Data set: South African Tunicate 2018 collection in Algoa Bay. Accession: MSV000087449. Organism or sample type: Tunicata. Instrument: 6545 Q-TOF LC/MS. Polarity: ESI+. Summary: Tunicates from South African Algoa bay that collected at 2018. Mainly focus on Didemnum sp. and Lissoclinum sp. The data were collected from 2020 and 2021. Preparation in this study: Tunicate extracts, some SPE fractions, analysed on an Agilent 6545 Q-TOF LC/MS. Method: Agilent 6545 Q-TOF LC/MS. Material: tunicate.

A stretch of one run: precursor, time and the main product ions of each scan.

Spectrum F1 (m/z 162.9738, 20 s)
162.9737 [3%]
152.9899 [2%]
146.9610 [1%]
134.9786 [2%]
128.9507 [1%]
120.9808 [8%]
102.9703 [20%]
85.0590 [10%]
85.0291 [1%]
84.9598 [100%]
79.0214 [9%]

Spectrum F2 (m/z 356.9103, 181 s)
288.9220 [36%]
220.9347 [77%]
185.9054 [2%]
158.9645 [4%]
120.0519 [2%]
106.0329 [2%]
90.9767 [100%]

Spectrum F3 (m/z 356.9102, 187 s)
339.8767 [2%]
322.9481 [1%]
288.9222 [32%]
220.9347 [75%]
178.9191 [1%]
158.9643 [5%]
90.9767 [100%]

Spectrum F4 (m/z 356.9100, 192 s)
288.9219 [37%]
220.9346 [76%]
199.9921 [1%]
158.9644 [5%]
90.9767 [100%]

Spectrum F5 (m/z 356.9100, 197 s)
299.7893 [1%]
288.9219 [33%]
220.9346 [76%]
197.8550 [1%]
158.9642 [4%]
126.0521 [1%]
90.9767 [100%]

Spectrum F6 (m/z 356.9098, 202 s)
313.0524 [1%]
288.9218 [32%]
220.9345 [77%]
217.2508 [1%]
158.9641 [3%]
90.9766 [100%]
81.9430 [1%]

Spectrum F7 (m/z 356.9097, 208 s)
288.9220 [33%]
288.8908 [2%]
221.0074 [1%]
220.9346 [77%]
214.2033 [1%]
158.9641 [3%]
90.9766 [100%]

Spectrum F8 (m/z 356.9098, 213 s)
288.9218 [37%]
220.9346 [79%]
158.9641 [4%]
137.9609 [1%]
124.1107 [1%]
124.1020 [1%]
111.0613 [1%]
90.9767 [100%]
85.9410 [1%]
85.1149 [2%]
84.9236 [1%]

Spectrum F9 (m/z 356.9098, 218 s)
314.8747 [1%]
288.9216 [34%]
220.9345 [79%]
217.7988 [1%]
192.2467 [1%]
158.9642 [4%]
146.9775 [1%]
111.0277 [1%]
90.9766 [100%]

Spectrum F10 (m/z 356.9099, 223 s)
288.9219 [37%]
220.9346 [82%]
158.9633 [3%]
90.9767 [100%]
90.1138 [1%]
75.9914 [1%]

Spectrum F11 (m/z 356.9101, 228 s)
304.8606 [2%]
289.0799 [1%]
288.9536 [2%]
288.9218 [35%]
220.9345 [75%]
158.9639 [4%]
90.9767 [100%]

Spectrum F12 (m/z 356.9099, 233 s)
288.9220 [32%]
220.9345 [76%]
216.8015 [1%]
158.9637 [4%]
90.9766 [100%]

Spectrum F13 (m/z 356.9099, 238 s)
288.9220 [33%]
249.8327 [1%]
249.0661 [1%]
238.9462 [2%]
224.0367 [1%]
223.2650 [1%]
220.9346 [74%]
209.8185 [1%]
158.9637 [4%]
90.9767 [100%]

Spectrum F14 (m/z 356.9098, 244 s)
288.9216 [32%]
270.2499 [1%]
241.8170 [1%]
220.9346 [78%]
158.9639 [4%]
150.8708 [1%]
90.9766 [100%]
79.0809 [1%]

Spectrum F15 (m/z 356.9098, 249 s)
341.2389 [2%]
324.0304 [2%]
288.9216 [38%]
255.1255 [2%]
220.9346 [82%]
173.0346 [2%]
158.9640 [4%]
90.9766 [100%]

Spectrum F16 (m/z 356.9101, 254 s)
288.9220 [28%]
267.1748 [1%]
233.0978 [2%]
220.9346 [73%]
158.9639 [4%]
104.0659 [1%]
90.9767 [100%]

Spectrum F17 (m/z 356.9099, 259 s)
288.9217 [33%]
220.9345 [79%]
203.9638 [2%]
200.0442 [2%]
191.1907 [2%]
158.9636 [4%]
151.1115 [2%]
90.9766 [100%]
88.0860 [2%]

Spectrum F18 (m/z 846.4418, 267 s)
415.2112 [18%]
304.2689 [2%]
281.1382 [4%]
194.8818 [2%]
147.0653 [3%]
135.0803 [29%]
129.0546 [2%]
119.0855 [100%]
110.0160 [2%]
107.0855 [4%]
105.9020 [2%]
93.0533 [2%]
91.9051 [2%]
91.0543 [3%]

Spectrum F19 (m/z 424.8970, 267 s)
288.9216 [51%]
249.2573 [3%]
220.9344 [86%]
90.9767 [100%]

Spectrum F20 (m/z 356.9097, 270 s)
288.9221 [38%]
287.0231 [2%]
238.9456 [2%]
220.9346 [87%]
158.9635 [3%]
149.8563 [2%]
130.8224 [2%]
90.9767 [100%]
86.0695 [1%]

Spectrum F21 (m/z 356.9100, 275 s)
333.0257 [2%]
288.9221 [30%]
220.9346 [65%]
158.9643 [5%]
103.8620 [2%]
90.9767 [100%]

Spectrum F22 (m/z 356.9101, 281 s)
346.9322 [2%]
297.0635 [2%]
288.9221 [35%]
220.9348 [79%]
158.9641 [5%]
90.9767 [100%]

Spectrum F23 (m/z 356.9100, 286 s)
288.9215 [35%]
220.9346 [74%]
158.9640 [3%]
90.9767 [100%]
88.8743 [1%]

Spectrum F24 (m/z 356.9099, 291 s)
288.9219 [36%]
250.9075 [2%]
220.9347 [75%]
164.9625 [1%]
158.9643 [5%]
125.0762 [1%]
124.9351 [2%]
90.9767 [100%]
90.8667 [2%]
89.8904 [1%]

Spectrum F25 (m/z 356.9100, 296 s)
319.0649 [1%]
288.9221 [34%]
246.7386 [1%]
220.9346 [82%]
158.9639 [5%]
144.8786 [1%]
90.9767 [100%]

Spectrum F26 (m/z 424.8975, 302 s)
288.9222 [46%]
220.9345 [82%]
158.9641 [5%]
90.9767 [100%]

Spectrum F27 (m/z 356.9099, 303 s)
288.9218 [28%]
220.9346 [69%]
200.1046 [1%]
194.9321 [1%]
167.9220 [1%]
158.9641 [3%]
114.9489 [1%]
90.9767 [100%]
76.0385 [2%]

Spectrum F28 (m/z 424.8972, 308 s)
410.8557 [2%]
384.1037 [2%]
288.9221 [46%]
220.9345 [84%]
158.9642 [4%]
138.9635 [3%]
90.9766 [100%]

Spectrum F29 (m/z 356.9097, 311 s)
313.2252 [1%]
288.9216 [30%]
220.9344 [73%]
158.9638 [6%]
90.9766 [100%]

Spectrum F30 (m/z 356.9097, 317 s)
349.3033 [1%]
288.9218 [33%]
267.7440 [1%]
220.9345 [69%]
158.9642 [4%]
90.9766 [100%]

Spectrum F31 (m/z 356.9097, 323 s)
288.9221 [32%]
220.9345 [78%]
158.9642 [5%]
90.9766 [100%]

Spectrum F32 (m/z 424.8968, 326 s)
288.9220 [48%]
238.9460 [3%]
220.9346 [88%]
158.9643 [5%]
90.9766 [100%]
85.0532 [2%]

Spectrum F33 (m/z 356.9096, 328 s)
288.9219 [33%]
220.9346 [78%]
158.9644 [4%]
105.8535 [1%]
90.9766 [100%]

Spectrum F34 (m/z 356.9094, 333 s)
326.9927 [1%]
288.9221 [28%]
267.8434 [1%]
248.9593 [1%]
220.9345 [71%]
158.9641 [5%]
104.0084 [1%]
90.9766 [100%]
88.9752 [1%]
84.0563 [1%]

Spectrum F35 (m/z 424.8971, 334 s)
395.8978 [2%]
348.3775 [2%]
328.7960 [2%]
288.9220 [47%]
220.9345 [81%]
158.9642 [3%]
145.8277 [2%]
127.0131 [2%]
113.1198 [2%]
90.9766 [100%]

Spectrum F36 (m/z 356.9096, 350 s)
288.9217 [32%]
220.9345 [86%]
161.8486 [1%]
158.9635 [5%]
90.9766 [100%]

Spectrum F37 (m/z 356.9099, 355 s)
329.9753 [2%]
288.9218 [37%]
238.9460 [2%]
220.9346 [76%]
158.9637 [6%]
104.8731 [2%]
90.9767 [100%]

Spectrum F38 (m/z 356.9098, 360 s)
288.9221 [31%]
220.9346 [75%]
158.9637 [4%]
96.1100 [1%]
90.9767 [100%]

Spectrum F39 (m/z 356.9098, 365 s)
288.9220 [31%]
220.9347 [80%]
158.9642 [6%]
152.9475 [2%]
102.9949 [2%]
90.9767 [100%]

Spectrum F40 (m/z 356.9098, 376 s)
338.3756 [2%]
288.9221 [35%]
282.3148 [2%]
220.9345 [73%]
220.7765 [2%]
158.9641 [6%]
109.8866 [1%]
90.9766 [100%]

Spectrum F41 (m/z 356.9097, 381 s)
313.3329 [2%]
288.9218 [32%]
220.9345 [80%]
158.9641 [3%]
113.1463 [2%]
90.9766 [100%]

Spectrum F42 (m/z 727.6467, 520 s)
727.6446 [16%]
630.7715 [3%]
588.8610 [3%]
398.2480 [3%]
387.3621 [6%]
387.3120 [100%]
328.2635 [3%]
327.2760 [3%]
219.0632 [2%]
190.1204 [3%]
183.0641 [4%]
173.1323 [3%]
117.0698 [5%]
114.1025 [11%]

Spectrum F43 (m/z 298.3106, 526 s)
298.3105 [100%]
281.1674 [2%]
215.9998 [7%]
184.8888 [11%]
173.9890 [15%]
87.9771 [9%]
85.1010 [3%]

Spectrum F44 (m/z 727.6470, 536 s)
727.6461 [16%]
643.9260 [2%]
387.3116 [100%]
370.2871 [2%]
328.2617 [2%]
258.0176 [2%]
235.1186 [2%]
173.1323 [3%]
147.1170 [3%]
145.1000 [3%]
131.0858 [3%]
114.1025 [14%]
91.9045 [3%]

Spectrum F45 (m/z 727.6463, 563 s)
727.6457 [14%]
648.3464 [2%]
387.3115 [100%]
378.0629 [2%]
370.2850 [3%]
328.2602 [3%]
173.1318 [2%]
159.1162 [2%]
145.1016 [3%]
138.1283 [2%]
133.1013 [2%]
114.1025 [14%]
97.0759 [2%]
85.9404 [2%]

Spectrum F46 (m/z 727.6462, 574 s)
727.6442 [14%]
671.6102 [2%]
509.7702 [2%]
387.3115 [100%]
370.2859 [3%]
328.2628 [4%]
173.1326 [3%]
159.1166 [3%]
157.1009 [3%]
145.1006 [2%]
133.1014 [2%]
114.1024 [12%]
97.0760 [2%]
91.0542 [2%]

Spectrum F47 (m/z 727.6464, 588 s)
727.6445 [13%]
387.3615 [5%]
387.3115 [100%]
370.2831 [2%]
328.2632 [3%]
327.2804 [3%]
257.1893 [4%]
173.1317 [2%]
159.1170 [3%]
114.1028 [10%]

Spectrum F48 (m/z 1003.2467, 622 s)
1003.2424 [100%]
361.0259 [9%]
358.0668 [8%]
357.0683 [12%]
356.0723 [8%]
355.0701 [8%]
302.0603 [6%]
301.0598 [6%]
300.0637 [6%]
299.0613 [9%]
286.0097 [6%]
285.0097 [8%]
167.0551 [8%]
91.0573 [22%]

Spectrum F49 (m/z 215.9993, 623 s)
173.9886 [65%]
134.0704 [2%]
87.9771 [100%]

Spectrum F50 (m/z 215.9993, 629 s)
175.8558 [2%]
175.0977 [3%]
173.9885 [60%]
134.0704 [3%]
87.9770 [100%]
86.0141 [2%]
85.9983 [2%]
83.0784 [2%]

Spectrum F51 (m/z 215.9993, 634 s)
175.0981 [3%]
173.9885 [61%]
108.8978 [2%]
87.9770 [100%]
86.0112 [2%]
86.0044 [2%]

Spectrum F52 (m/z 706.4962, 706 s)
663.4530 [44%]
607.3915 [48%]
551.3288 [48%]
495.2659 [100%]
486.8807 [3%]
439.2029 [61%]
383.1405 [25%]
327.0778 [10%]
313.2262 [3%]
231.1277 [2%]
183.7885 [3%]

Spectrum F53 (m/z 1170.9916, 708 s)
955.6459 [1%]
875.6252 [1%]
663.4500 [7%]
607.3907 [15%]
586.5186 [1%]
551.3284 [16%]
508.5442 [100%]
495.2658 [26%]
491.8974 [1%]
439.2033 [11%]
383.1399 [5%]
284.2934 [2%]
256.2637 [1%]
193.0815 [1%]

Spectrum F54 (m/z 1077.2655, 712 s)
1077.2622 [100%]
362.0271 [7%]
361.0273 [7%]
360.0288 [8%]
359.0283 [10%]
358.0687 [7%]
357.0694 [15%]
356.0716 [13%]
355.0705 [12%]
299.0608 [11%]
287.0081 [7%]
149.0448 [6%]
91.9039 [12%]
91.0575 [29%]

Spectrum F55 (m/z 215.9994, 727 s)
173.9887 [60%]
116.9976 [2%]
111.8463 [2%]
101.1286 [2%]
87.9771 [100%]

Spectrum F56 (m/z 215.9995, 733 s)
177.1311 [2%]
173.9886 [63%]
87.9771 [100%]
86.9164 [2%]

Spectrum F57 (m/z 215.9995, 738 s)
175.0570 [2%]
173.9887 [60%]
87.9771 [100%]

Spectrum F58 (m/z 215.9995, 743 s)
188.1177 [2%]
173.9886 [60%]
150.1839 [2%]
89.0007 [2%]
87.9771 [100%]

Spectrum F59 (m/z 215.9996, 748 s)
173.9886 [61%]
87.9771 [100%]

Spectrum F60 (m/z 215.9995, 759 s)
175.0976 [3%]
173.9886 [72%]
87.9771 [100%]

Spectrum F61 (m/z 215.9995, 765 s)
173.9887 [70%]
153.9683 [2%]
150.8190 [2%]
134.0713 [2%]
94.9280 [2%]
87.9771 [100%]

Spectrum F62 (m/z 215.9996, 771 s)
215.9995 [2%]
173.9887 [65%]
134.0708 [2%]
87.9771 [100%]

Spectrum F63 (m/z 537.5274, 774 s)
299.3387 [2%]
299.3056 [27%]
284.2961 [2%]
282.2792 [100%]
281.2950 [30%]
219.8589 [1%]
82.8932 [1%]

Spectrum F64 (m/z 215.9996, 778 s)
187.8770 [2%]
176.1039 [2%]
174.1026 [3%]
173.9887 [67%]
161.9655 [2%]
133.0770 [2%]
96.9267 [2%]
87.9771 [100%]
79.9133 [2%]

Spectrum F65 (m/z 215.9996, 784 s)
175.0978 [2%]
173.9887 [60%]
125.0015 [2%]
87.9771 [100%]

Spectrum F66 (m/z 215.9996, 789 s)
215.9997 [3%]
173.9887 [65%]
171.7937 [2%]
159.0783 [2%]
114.9897 [2%]
87.9771 [100%]

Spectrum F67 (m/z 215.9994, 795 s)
173.9887 [66%]
87.9770 [100%]

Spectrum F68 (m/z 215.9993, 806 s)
207.8887 [2%]
173.9887 [65%]
134.0703 [2%]
126.8571 [2%]
87.9771 [100%]

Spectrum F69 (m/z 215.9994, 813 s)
173.9886 [53%]
134.0710 [2%]
87.9771 [100%]

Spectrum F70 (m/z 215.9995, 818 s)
188.9501 [2%]
173.9887 [67%]
87.9770 [100%]
